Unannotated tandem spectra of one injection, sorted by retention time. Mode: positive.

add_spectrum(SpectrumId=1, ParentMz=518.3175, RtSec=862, data=[(71.070, 6), (86.103, 9), (104.108, 77), (184.075, 100), (186.060, 6), (258.102, 7), (335.255, 6), (415.741, 6), (500.300, 9), (518.324, 48)])

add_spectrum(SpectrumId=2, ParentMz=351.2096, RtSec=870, data=[(163.039, 14), (181.050, 8), (189.059, 9), (203.071, 100), (204.072, 26), (217.088, 9), (221.083, 64), (231.099, 9), (235.095, 8), (315.200, 15)])

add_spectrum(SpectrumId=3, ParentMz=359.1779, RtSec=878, data=[(91.055, 15), (93.070, 100), (95.050, 15), (121.066, 25), (205.083, 16), (207.104, 28), (231.105, 17), (245.118, 14), (271.132, 16), (299.169, 16)])

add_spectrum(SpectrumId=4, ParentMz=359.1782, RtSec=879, data=[(91.056, 16), (93.071, 100), (95.048, 12), (121.065, 14), (205.087, 17), (207.105, 30), (217.090, 15), (231.104, 14), (245.118, 16), (299.164, 15)])

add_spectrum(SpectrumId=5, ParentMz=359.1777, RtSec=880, data=[(91.055, 10), (93.071, 100), (121.066, 15), (189.092, 12), (205.085, 11), (207.102, 32), (217.089, 12), (231.102, 11), (245.119, 12), (271.132, 9)])

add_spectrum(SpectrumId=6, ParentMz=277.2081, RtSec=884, data=[(67.054, 32), (79.054, 64), (81.070, 34), (91.056, 24), (93.070, 100), (95.088, 27), (105.071, 16), (107.086, 41), (121.103, 35), (135.119, 26)])

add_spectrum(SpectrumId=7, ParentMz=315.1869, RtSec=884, data=[(95.086, 21), (121.065, 25), (135.080, 33), (147.083, 20), (161.097, 100), (173.098, 33), (175.110, 100), (185.098, 18), (213.126, 42), (269.191, 64)])

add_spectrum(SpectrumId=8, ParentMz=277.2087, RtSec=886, data=[(67.055, 16), (77.039, 17), (79.054, 77), (81.072, 19), (83.084, 14), (91.055, 27), (93.071, 100), (107.087, 41), (121.100, 25), (135.118, 18)])

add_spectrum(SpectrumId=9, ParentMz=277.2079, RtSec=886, data=[(67.055, 19), (79.056, 42), (81.070, 26), (91.054, 20), (93.070, 100), (95.085, 23), (107.084, 38), (109.104, 10), (121.101, 23), (135.116, 28)])

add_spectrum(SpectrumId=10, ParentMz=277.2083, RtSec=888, data=[(67.055, 21), (79.054, 63), (81.070, 25), (91.054, 20), (93.071, 100), (95.088, 21), (107.086, 64), (119.084, 12), (121.104, 28), (135.116, 25)])

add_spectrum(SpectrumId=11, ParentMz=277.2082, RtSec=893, data=[(67.055, 29), (69.071, 19), (79.055, 62), (81.069, 22), (91.056, 40), (93.070, 100), (95.087, 24), (107.086, 48), (121.103, 31), (135.116, 35)])

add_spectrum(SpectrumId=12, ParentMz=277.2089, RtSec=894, data=[(69.070, 13), (77.038, 23), (79.055, 41), (81.070, 23), (91.054, 29), (93.070, 100), (95.086, 20), (107.085, 36), (121.102, 25), (135.119, 20)])

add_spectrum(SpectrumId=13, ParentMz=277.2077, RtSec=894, data=[(67.053, 14), (77.039, 14), (79.054, 72), (81.071, 22), (91.054, 24), (93.070, 100), (95.087, 17), (107.087, 38), (121.101, 25), (135.118, 26)])

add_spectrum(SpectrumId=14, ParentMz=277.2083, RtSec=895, data=[(67.055, 13), (77.039, 15), (79.054, 62), (81.069, 37), (91.054, 22), (93.070, 100), (95.086, 24), (107.085, 40), (121.101, 30), (135.117, 22)])

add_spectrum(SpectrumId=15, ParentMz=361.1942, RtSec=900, data=[(93.068, 10), (191.069, 13), (201.093, 18), (205.086, 17), (219.102, 41), (231.100, 11), (233.117, 100), (234.119, 13), (245.123, 17), (311.170, 18)])

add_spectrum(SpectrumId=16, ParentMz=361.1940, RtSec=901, data=[(191.077, 10), (201.091, 28), (205.089, 19), (213.093, 22), (219.102, 47), (231.108, 13), (233.117, 100), (234.120, 15), (245.116, 16), (246.118, 9)])

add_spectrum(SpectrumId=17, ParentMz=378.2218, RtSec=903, data=[(109.113, 9), (175.113, 8), (213.100, 8), (219.105, 41), (220.098, 10), (233.118, 100), (234.128, 15), (245.114, 15), (376.259, 10), (376.304, 8)])

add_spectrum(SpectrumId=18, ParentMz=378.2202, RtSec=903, data=[(191.072, 10), (205.090, 8), (213.091, 10), (219.104, 33), (220.097, 8), (233.118, 100), (234.123, 18), (245.114, 35), (311.166, 11), (376.257, 10)])

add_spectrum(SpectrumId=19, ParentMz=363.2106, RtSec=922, data=[(187.077, 12), (189.077, 5), (205.087, 22), (219.102, 100), (220.108, 8), (233.120, 11), (267.229, 6), (285.184, 10), (313.215, 6), (317.201, 8)])

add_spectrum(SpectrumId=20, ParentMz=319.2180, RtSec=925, data=[(117.072, 9), (130.090, 8), (131.085, 9), (145.102, 65), (146.104, 9), (171.080, 11), (175.086, 12), (189.092, 100), (190.094, 29), (203.112, 18)])

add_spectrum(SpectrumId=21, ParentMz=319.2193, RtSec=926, data=[(105.067, 8), (117.070, 10), (131.086, 9), (143.084, 9), (145.101, 61), (146.106, 10), (161.061, 11), (175.080, 12), (189.091, 100), (190.096, 15)])

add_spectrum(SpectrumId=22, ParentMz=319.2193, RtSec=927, data=[(117.071, 12), (131.088, 13), (145.103, 49), (146.106, 10), (161.058, 7), (173.100, 9), (175.079, 11), (189.093, 100), (190.089, 13), (203.109, 10)])

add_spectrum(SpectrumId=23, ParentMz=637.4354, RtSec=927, data=[(159.125, 3), (175.080, 6), (189.091, 49), (190.089, 7), (301.218, 100), (302.224, 17), (303.244, 3), (319.233, 44), (320.237, 8)])

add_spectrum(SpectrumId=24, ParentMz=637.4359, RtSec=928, data=[(175.073, 6), (189.091, 64), (190.092, 10), (203.106, 4), (301.218, 100), (302.220, 24), (319.230, 45), (320.230, 10)])

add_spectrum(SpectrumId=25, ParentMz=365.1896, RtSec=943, data=[(69.069, 11), (123.087, 5), (219.067, 100), (220.068, 11), (237.079, 27), (238.084, 5)])

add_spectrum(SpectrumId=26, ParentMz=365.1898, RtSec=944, data=[(69.071, 7), (147.113, 4), (191.068, 8), (205.087, 7), (219.067, 100), (220.068, 14), (237.076, 17)])

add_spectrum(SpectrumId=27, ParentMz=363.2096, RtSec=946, data=[(69.070, 15), (187.084, 14), (201.127, 14), (205.085, 37), (206.101, 11), (219.065, 100), (229.161, 12), (237.081, 21), (243.136, 11), (257.184, 15)])

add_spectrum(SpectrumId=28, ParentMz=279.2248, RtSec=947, data=[(67.055, 78), (79.055, 11), (81.070, 100), (82.071, 10), (83.085, 8), (93.071, 9), (95.087, 88), (107.085, 12), (109.102, 27), (123.119, 14)])

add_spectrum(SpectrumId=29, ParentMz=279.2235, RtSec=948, data=[(67.055, 95), (69.069, 13), (79.057, 12), (81.071, 100), (93.069, 20), (95.087, 81), (96.088, 13), (109.101, 33), (121.100, 20), (135.115, 15)])

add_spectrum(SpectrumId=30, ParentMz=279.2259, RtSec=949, data=[(67.055, 68), (69.070, 17), (79.053, 14), (81.070, 100), (93.070, 14), (95.086, 79), (97.065, 12), (107.085, 9), (109.103, 33), (123.117, 10)])

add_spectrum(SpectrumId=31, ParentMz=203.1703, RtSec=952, data=[(81.070, 30), (91.054, 53), (93.071, 35), (95.086, 40), (105.071, 100), (107.088, 25), (109.101, 26), (119.086, 78), (133.103, 43), (147.118, 51)])

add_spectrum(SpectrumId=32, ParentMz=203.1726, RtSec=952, data=[(79.054, 23), (81.071, 26), (91.054, 32), (93.070, 22), (95.085, 29), (105.071, 100), (107.086, 21), (119.086, 50), (133.102, 35), (147.118, 46)])

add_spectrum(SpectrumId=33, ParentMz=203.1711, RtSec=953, data=[(67.055, 23), (81.070, 27), (91.055, 36), (95.086, 40), (105.070, 100), (107.085, 22), (109.102, 22), (119.086, 53), (133.101, 35), (147.118, 53)])

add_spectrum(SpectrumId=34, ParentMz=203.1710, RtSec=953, data=[(67.055, 24), (81.070, 34), (91.055, 55), (93.070, 26), (95.086, 28), (105.071, 100), (107.085, 22), (119.086, 62), (133.102, 43), (147.117, 68)])

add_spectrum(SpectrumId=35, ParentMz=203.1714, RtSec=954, data=[(81.070, 29), (91.055, 40), (93.070, 24), (95.087, 27), (105.071, 100), (107.086, 20), (109.102, 20), (119.086, 52), (133.101, 40), (147.117, 56)])

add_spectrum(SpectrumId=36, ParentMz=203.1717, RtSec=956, data=[(67.055, 14), (81.070, 22), (91.055, 39), (93.071, 18), (95.086, 23), (105.071, 100), (109.102, 15), (119.086, 50), (133.102, 37), (147.118, 48)])

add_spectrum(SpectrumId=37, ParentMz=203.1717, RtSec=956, data=[(81.070, 22), (91.055, 37), (93.071, 19), (95.086, 22), (105.070, 100), (107.087, 18), (109.102, 19), (119.086, 51), (133.102, 44), (147.118, 53)])

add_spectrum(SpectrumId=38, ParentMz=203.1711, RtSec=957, data=[(67.055, 16), (81.070, 25), (91.055, 41), (93.070, 20), (95.086, 26), (105.071, 100), (109.102, 19), (119.087, 53), (133.102, 43), (147.118, 53)])

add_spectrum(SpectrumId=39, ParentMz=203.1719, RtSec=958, data=[(79.054, 18), (81.070, 25), (91.055, 42), (95.086, 24), (105.070, 100), (107.087, 16), (109.101, 18), (119.086, 53), (133.102, 40), (147.118, 54)])

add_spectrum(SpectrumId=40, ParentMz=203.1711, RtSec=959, data=[(81.070, 22), (91.055, 36), (93.071, 20), (95.086, 24), (105.070, 100), (107.086, 16), (109.101, 18), (119.086, 52), (133.102, 40), (147.118, 50)])

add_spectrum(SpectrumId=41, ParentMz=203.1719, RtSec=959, data=[(67.055, 17), (79.055, 17), (81.070, 23), (91.055, 39), (93.070, 19), (95.087, 23), (105.070, 100), (119.086, 51), (133.101, 41), (147.117, 53)])

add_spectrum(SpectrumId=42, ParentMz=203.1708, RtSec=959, data=[(67.055, 17), (79.054, 16), (81.070, 25), (91.055, 42), (93.070, 20), (95.086, 26), (105.070, 100), (119.086, 55), (133.101, 39), (147.118, 57)])

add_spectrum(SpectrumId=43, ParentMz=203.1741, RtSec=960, data=[(81.070, 25), (91.055, 39), (93.070, 20), (95.086, 23), (105.070, 100), (107.086, 19), (109.102, 17), (119.086, 51), (133.101, 42), (147.117, 52)])

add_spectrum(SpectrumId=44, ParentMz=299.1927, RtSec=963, data=[(109.107, 8), (147.083, 12), (159.079, 14), (161.096, 12), (175.115, 9), (189.128, 100), (190.130, 11), (201.129, 22), (225.124, 7), (243.143, 9)])

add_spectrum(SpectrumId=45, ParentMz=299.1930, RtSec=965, data=[(147.081, 13), (159.083, 6), (161.098, 14), (173.101, 7), (175.112, 5), (189.128, 100), (190.131, 13), (201.128, 18), (225.127, 5), (243.137, 6)])

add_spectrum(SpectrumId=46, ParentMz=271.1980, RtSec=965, data=[(147.080, 41), (148.083, 10), (159.082, 19), (160.085, 11), (161.095, 40), (187.108, 10), (189.129, 100), (190.132, 15), (201.129, 68), (202.136, 19)])

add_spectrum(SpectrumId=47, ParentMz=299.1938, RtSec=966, data=[(147.082, 12), (159.082, 9), (161.096, 14), (173.097, 11), (175.113, 7), (189.128, 100), (190.133, 13), (201.128, 25), (225.128, 6), (243.138, 7)])

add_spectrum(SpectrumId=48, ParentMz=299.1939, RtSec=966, data=[(147.080, 13), (159.081, 10), (161.096, 15), (173.100, 7), (189.128, 100), (190.131, 18), (201.130, 20), (202.130, 7), (225.126, 6), (243.137, 9)])

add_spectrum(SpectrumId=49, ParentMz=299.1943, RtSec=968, data=[(147.083, 15), (159.082, 8), (161.097, 14), (173.094, 11), (175.115, 9), (189.129, 100), (190.133, 12), (201.129, 29), (202.131, 4), (243.137, 12)])

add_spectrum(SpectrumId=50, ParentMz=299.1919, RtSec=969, data=[(143.088, 8), (147.080, 15), (159.080, 9), (161.095, 10), (173.096, 7), (187.112, 12), (189.129, 100), (190.132, 20), (201.130, 19), (225.128, 7)])

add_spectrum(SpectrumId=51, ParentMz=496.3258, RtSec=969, data=[(104.107, 61), (105.112, 8), (184.074, 100), (185.086, 4), (478.307, 4)])

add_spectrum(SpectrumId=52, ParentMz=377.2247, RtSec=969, data=[(161.093, 14), (187.109, 10), (189.128, 100), (190.132, 16), (201.129, 19), (205.086, 60), (215.140, 13), (229.160, 12), (243.166, 10), (299.201, 21)])

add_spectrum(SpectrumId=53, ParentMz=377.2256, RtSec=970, data=[(161.096, 17), (189.128, 81), (190.134, 21), (191.072, 15), (201.129, 25), (205.086, 100), (206.090, 20), (219.105, 13), (257.195, 15), (299.198, 23)])

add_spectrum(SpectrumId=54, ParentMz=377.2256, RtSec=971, data=[(161.097, 16), (189.128, 34), (191.069, 11), (201.127, 19), (205.087, 100), (206.093, 14), (215.143, 16), (229.160, 16), (257.192, 16), (299.202, 26)])

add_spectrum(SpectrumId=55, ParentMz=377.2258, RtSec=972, data=[(161.096, 8), (187.078, 11), (189.127, 15), (191.069, 12), (205.088, 100), (215.143, 9), (219.105, 9), (229.158, 10), (243.167, 9), (299.202, 19)])

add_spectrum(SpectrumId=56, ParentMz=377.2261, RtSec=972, data=[(161.098, 19), (189.127, 12), (191.072, 11), (205.087, 100), (206.095, 11), (215.144, 10), (219.102, 11), (229.158, 14), (243.172, 12), (299.198, 21)])

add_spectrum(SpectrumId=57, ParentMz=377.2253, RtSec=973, data=[(161.100, 13), (189.128, 18), (191.071, 21), (201.130, 9), (205.087, 100), (206.092, 15), (229.160, 15), (243.170, 9), (257.191, 10), (299.203, 24)])

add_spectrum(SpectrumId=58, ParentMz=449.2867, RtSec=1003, data=[(69.071, 10), (97.065, 26), (115.077, 43), (191.070, 14), (205.086, 100), (206.094, 16), (219.106, 15), (271.206, 10), (299.203, 23), (317.220, 9)])

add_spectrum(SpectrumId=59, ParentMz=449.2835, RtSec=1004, data=[(97.065, 20), (115.077, 49), (161.096, 9), (191.073, 16), (205.086, 100), (206.086, 11), (219.102, 14), (229.160, 11), (243.174, 9), (299.206, 18)])

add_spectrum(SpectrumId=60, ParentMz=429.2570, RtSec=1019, data=[(113.060, 20), (161.099, 21), (201.092, 15), (205.087, 100), (206.089, 14), (215.144, 13), (229.160, 34), (243.174, 20), (257.193, 17), (299.203, 27)])

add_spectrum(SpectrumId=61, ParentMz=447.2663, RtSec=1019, data=[(113.061, 27), (191.069, 10), (205.087, 100), (206.089, 19), (215.125, 10), (219.101, 12), (229.157, 23), (243.176, 18), (257.193, 16), (299.203, 57)])

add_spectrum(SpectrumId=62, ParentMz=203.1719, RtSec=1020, data=[(79.054, 52), (81.073, 39), (93.070, 63), (95.087, 56), (105.071, 100), (107.086, 43), (119.086, 62), (121.101, 34), (133.101, 31), (147.117, 59)])

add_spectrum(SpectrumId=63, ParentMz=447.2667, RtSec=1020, data=[(113.060, 29), (191.071, 12), (205.088, 100), (215.141, 13), (219.101, 11), (229.159, 22), (243.172, 21), (257.193, 15), (299.201, 67), (300.205, 16)])

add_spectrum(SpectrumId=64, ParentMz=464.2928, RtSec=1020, data=[(113.059, 22), (191.071, 17), (205.087, 100), (229.159, 22), (243.173, 16), (257.191, 22), (299.201, 69), (317.214, 15), (429.261, 41), (447.265, 14)])

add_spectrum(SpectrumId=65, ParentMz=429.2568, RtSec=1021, data=[(113.061, 35), (161.097, 21), (187.078, 18), (191.069, 15), (201.129, 14), (205.088, 100), (215.140, 17), (229.159, 29), (243.174, 13), (299.203, 39)])

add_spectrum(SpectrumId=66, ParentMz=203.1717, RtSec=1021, data=[(81.069, 50), (93.070, 43), (95.086, 100), (105.071, 93), (107.086, 54), (109.101, 77), (119.086, 63), (121.102, 39), (133.100, 39), (147.119, 56)])

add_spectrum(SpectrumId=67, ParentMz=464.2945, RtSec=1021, data=[(113.060, 30), (131.071, 18), (205.087, 100), (229.160, 25), (243.177, 16), (257.192, 17), (299.201, 88), (300.206, 19), (429.262, 46), (430.269, 23)])

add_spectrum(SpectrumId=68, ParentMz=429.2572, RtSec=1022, data=[(113.060, 29), (161.096, 23), (187.079, 16), (201.131, 13), (205.086, 100), (215.144, 15), (229.158, 25), (243.139, 14), (243.168, 13), (299.201, 35)])

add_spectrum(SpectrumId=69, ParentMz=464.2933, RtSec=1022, data=[(113.060, 22), (205.086, 88), (229.159, 19), (243.175, 19), (257.194, 24), (299.201, 100), (300.203, 20), (317.213, 14), (429.261, 43), (430.274, 14)])

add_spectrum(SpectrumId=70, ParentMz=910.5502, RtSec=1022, data=[(429.264, 100), (430.259, 17), (431.265, 5), (447.273, 97), (448.276, 35), (449.282, 4), (464.302, 74), (465.312, 22), (466.313, 5), (466.438, 3)])

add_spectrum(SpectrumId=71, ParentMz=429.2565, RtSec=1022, data=[(113.062, 33), (161.097, 19), (187.073, 20), (189.091, 20), (205.087, 100), (215.142, 21), (229.160, 32), (243.175, 20), (257.194, 19), (299.201, 44)])

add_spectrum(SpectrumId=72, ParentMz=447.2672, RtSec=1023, data=[(113.060, 31), (191.070, 14), (205.087, 100), (206.090, 16), (229.157, 22), (243.174, 24), (257.193, 18), (299.201, 65), (300.204, 13), (429.269, 11)])

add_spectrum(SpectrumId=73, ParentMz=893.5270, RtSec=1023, data=[(299.200, 4), (317.210, 3), (429.267, 100), (430.266, 30), (430.400, 2), (431.269, 7), (447.277, 69), (448.277, 17), (449.293, 4)])

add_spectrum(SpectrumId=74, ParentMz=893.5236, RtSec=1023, data=[(429.265, 100), (430.271, 24), (431.275, 5), (447.276, 60), (448.276, 17), (449.284, 2)])

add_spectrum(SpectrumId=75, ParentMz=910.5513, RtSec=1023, data=[(429.264, 87), (430.264, 27), (431.260, 7), (447.276, 100), (448.279, 24), (449.279, 4), (464.303, 56), (465.304, 22), (466.257, 6), (466.307, 5)])

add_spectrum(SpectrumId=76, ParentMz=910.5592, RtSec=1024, data=[(429.266, 90), (430.265, 25), (447.276, 100), (448.280, 25), (449.283, 7), (464.310, 63), (464.444, 5), (465.307, 21), (466.248, 7), (466.312, 7)])

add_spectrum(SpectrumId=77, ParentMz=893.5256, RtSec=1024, data=[(429.265, 100), (430.271, 31), (431.263, 4), (431.355, 4), (446.890, 2), (447.277, 60), (448.280, 17), (448.345, 4), (449.292, 3), (527.164, 2)])

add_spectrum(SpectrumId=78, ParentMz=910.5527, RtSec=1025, data=[(429.267, 98), (430.270, 31), (431.275, 9), (447.279, 100), (448.275, 37), (464.303, 85), (465.305, 18), (466.311, 8), (467.317, 5), (521.011, 5)])

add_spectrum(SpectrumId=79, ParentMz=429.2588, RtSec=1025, data=[(113.061, 34), (161.099, 27), (187.076, 20), (187.111, 18), (201.125, 21), (205.087, 100), (215.143, 22), (229.161, 37), (243.167, 17), (299.202, 46)])

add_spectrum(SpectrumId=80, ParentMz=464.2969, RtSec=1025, data=[(113.061, 43), (205.087, 100), (229.159, 18), (243.171, 22), (257.193, 19), (271.217, 15), (299.205, 79), (300.207, 20), (429.268, 43), (430.261, 25)])

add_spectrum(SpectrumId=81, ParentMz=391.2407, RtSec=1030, data=[(161.096, 10), (175.119, 9), (191.072, 18), (205.088, 100), (206.089, 19), (215.142, 10), (219.101, 15), (229.160, 17), (299.210, 10), (376.262, 27)])

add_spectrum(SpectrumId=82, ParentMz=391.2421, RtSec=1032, data=[(161.097, 14), (191.071, 17), (205.087, 100), (206.088, 17), (215.139, 7), (219.105, 12), (229.162, 16), (257.187, 9), (299.202, 18), (376.262, 11)])

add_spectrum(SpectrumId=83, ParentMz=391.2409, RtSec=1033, data=[(161.098, 12), (191.072, 16), (205.087, 100), (206.091, 14), (219.106, 13), (229.158, 15), (243.172, 7), (257.190, 13), (299.205, 14), (376.259, 9)])

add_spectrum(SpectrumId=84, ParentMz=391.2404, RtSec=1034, data=[(161.097, 12), (191.071, 16), (205.086, 100), (206.091, 13), (219.105, 10), (229.158, 14), (243.174, 7), (257.188, 10), (299.203, 15), (376.264, 9)])

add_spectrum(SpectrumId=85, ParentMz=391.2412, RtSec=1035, data=[(161.096, 12), (191.072, 16), (205.086, 100), (206.089, 13), (215.141, 9), (229.155, 11), (243.174, 7), (257.189, 10), (299.200, 20), (376.261, 9)])

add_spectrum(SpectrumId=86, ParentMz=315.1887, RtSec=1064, data=[(67.055, 16), (109.101, 100), (110.102, 8), (146.084, 6), (160.107, 6), (161.093, 7), (189.092, 5), (207.101, 16), (231.108, 8), (232.130, 6)])

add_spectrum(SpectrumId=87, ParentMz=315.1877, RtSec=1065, data=[(67.054, 10), (81.069, 13), (109.102, 100), (110.105, 10), (161.095, 5), (163.113, 5), (199.077, 4), (207.096, 14), (224.119, 4), (232.113, 5)])

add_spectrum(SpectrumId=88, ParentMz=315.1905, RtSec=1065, data=[(67.054, 19), (107.090, 4), (109.102, 100), (110.107, 7), (161.093, 4), (189.090, 6), (190.092, 3), (207.107, 13), (231.104, 4), (315.193, 5)])

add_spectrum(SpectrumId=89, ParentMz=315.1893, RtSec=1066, data=[(67.055, 26), (81.072, 4), (109.101, 100), (110.105, 19), (161.099, 5), (186.081, 4), (189.094, 5), (207.105, 9), (231.104, 7), (232.100, 5)])

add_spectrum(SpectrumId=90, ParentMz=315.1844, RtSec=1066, data=[(67.054, 19), (81.072, 6), (109.102, 100), (110.106, 8), (147.079, 4), (189.093, 8), (207.103, 11), (208.103, 4), (231.096, 7), (241.131, 4)])

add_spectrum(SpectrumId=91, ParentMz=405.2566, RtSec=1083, data=[(161.097, 6), (191.068, 16), (201.125, 6), (205.086, 100), (206.091, 7), (219.103, 8), (243.179, 7), (257.196, 7), (299.204, 17), (317.213, 10)])

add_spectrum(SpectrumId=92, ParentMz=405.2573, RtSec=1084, data=[(161.097, 18), (191.076, 10), (205.089, 100), (206.092, 16), (219.105, 11), (229.158, 10), (257.193, 10), (299.206, 14), (300.205, 9), (317.212, 10)])

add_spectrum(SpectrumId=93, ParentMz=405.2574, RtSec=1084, data=[(71.049, 6), (161.097, 7), (191.072, 11), (205.087, 100), (206.089, 15), (219.104, 8), (229.161, 11), (243.173, 6), (299.201, 16), (317.209, 10)])

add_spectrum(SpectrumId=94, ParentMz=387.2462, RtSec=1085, data=[(161.096, 23), (187.074, 14), (189.090, 12), (191.070, 14), (201.130, 9), (205.087, 100), (206.089, 13), (215.141, 13), (219.102, 12), (229.158, 15)])

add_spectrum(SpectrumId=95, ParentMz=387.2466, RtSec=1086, data=[(159.081, 8), (161.097, 20), (187.078, 13), (189.092, 9), (191.070, 15), (205.088, 100), (206.089, 16), (219.101, 9), (229.159, 14), (257.192, 8)])

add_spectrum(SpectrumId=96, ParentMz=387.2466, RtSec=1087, data=[(161.097, 24), (173.095, 12), (187.079, 11), (189.092, 11), (191.070, 20), (205.088, 100), (206.091, 17), (219.103, 11), (229.160, 16), (299.200, 15)])

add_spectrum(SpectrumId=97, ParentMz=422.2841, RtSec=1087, data=[(191.073, 12), (205.088, 100), (219.106, 7), (243.181, 13), (257.194, 9), (261.138, 8), (299.201, 33), (300.206, 8), (317.213, 22), (407.261, 9)])

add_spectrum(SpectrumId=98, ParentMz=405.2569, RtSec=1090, data=[(161.097, 8), (191.072, 15), (205.087, 100), (206.090, 17), (215.143, 11), (219.104, 12), (229.159, 19), (243.173, 13), (257.194, 11), (299.202, 23)])

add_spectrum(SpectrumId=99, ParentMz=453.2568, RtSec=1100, data=[(91.055, 21), (161.096, 8), (191.074, 11), (205.089, 100), (206.090, 17), (219.100, 15), (243.173, 10), (257.188, 16), (299.202, 23), (317.212, 13)])

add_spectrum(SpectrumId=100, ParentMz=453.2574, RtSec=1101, data=[(91.054, 8), (191.071, 18), (205.087, 100), (206.092, 16), (215.141, 8), (219.106, 12), (243.177, 10), (271.206, 7), (299.202, 18), (317.215, 12)])

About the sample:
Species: Eremophila subfloccosa
Mass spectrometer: micrOTOF-Q II
Preparation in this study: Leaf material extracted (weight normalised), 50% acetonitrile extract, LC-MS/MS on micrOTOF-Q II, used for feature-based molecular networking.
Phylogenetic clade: h14
Setting: eremean
Material: leaf extract
Data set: Plant tribe Myoporeae: 291 species and subspecies
Keywords: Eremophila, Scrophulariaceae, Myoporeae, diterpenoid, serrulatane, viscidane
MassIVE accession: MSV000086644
